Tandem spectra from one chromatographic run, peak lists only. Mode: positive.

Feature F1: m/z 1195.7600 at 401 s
# Ion m/z	int (%)
1195.7635	100
468.2094	21
86.0963	15

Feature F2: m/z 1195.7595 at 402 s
# Ion m/z	int (%)
1195.7661	100
468.2080	24
86.0962	17
296.1604	12

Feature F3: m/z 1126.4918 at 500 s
# Ion m/z	int (%)
136.0755	100
86.0961	77
213.1599	33

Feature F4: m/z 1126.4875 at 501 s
# Ion m/z	int (%)
136.0754	100
86.0965	66
213.1600	30

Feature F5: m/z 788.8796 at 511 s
# Ion m/z	int (%)
86.0963	100
277.1181	98
249.1233	58
407.2288	43
378.1656	38
780.3654	29
390.2029	27
131.1173	20
404.1808	17
360.1550	11
654.2761	5

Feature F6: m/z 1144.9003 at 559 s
# Ion m/z	int (%)
474.1869	100
277.1179	39
616.2975	17
1108.5526	16
380.1820	15
282.1808	8

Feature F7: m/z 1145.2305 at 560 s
# Ion m/z	int (%)
1145.2313	100
474.1863	83
277.1177	34
390.2035	15
616.2966	12
249.1230	12
1108.5536	9
282.1795	6
226.1188	4
152.0702	4
70.0653	4
340.1877	3

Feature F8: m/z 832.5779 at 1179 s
# Ion m/z	int (%)
184.0732	100
832.5808	35
104.1067	13
786.5491	4

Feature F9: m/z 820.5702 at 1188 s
# Ion m/z	int (%)
184.0737	100
104.1071	62
820.5715	52
132.1021	20
817.6034	9

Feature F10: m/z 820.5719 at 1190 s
# Ion m/z	int (%)
184.0733	100
104.1069	83
820.5707	74
132.1018	26
817.6008	11

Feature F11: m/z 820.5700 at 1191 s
# Ion m/z	int (%)
184.0731	100
104.1068	91
820.5699	85
132.1020	28
818.6009	11

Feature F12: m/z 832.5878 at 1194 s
# Ion m/z	int (%)
184.0734	100
832.5887	70
104.1069	35
786.5482	6
666.4539	4

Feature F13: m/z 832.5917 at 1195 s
# Ion m/z	int (%)
184.0732	100
832.5885	90
104.1072	38
666.4583	5

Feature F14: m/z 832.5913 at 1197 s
# Ion m/z	int (%)
184.0737	100
832.5903	81
104.1069	38
706.4923	4

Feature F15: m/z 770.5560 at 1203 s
# Ion m/z	int (%)
184.0733	100
104.1068	25
770.5562	22
768.5869	10
132.1020	7

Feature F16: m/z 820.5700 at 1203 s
# Ion m/z	int (%)
104.1068	100
820.5699	89
184.0732	89
132.1018	34
818.6022	13

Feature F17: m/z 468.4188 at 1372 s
# Ion m/z	int (%)
468.4192	100
97.1008	18
83.0852	13
109.1014	2

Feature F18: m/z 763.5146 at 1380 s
# Ion m/z	int (%)
101.0704	100
761.6099	14
236.1486	10

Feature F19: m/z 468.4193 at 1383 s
# Ion m/z	int (%)
468.4192	100
97.1004	18
83.0849	14
123.1167	3

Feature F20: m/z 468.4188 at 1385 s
# Ion m/z	int (%)
468.4193	100
97.1008	17
83.0854	15
123.1170	3
109.1010	2

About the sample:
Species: Orbicella faveolata
Acquired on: impact II
Preparation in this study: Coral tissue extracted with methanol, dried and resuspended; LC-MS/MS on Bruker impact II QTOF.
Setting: ECA
Health: healthy (SCTLD absent)
Treatment: amoxicillin
Time: Fall
Material: coral tissue extract
Title: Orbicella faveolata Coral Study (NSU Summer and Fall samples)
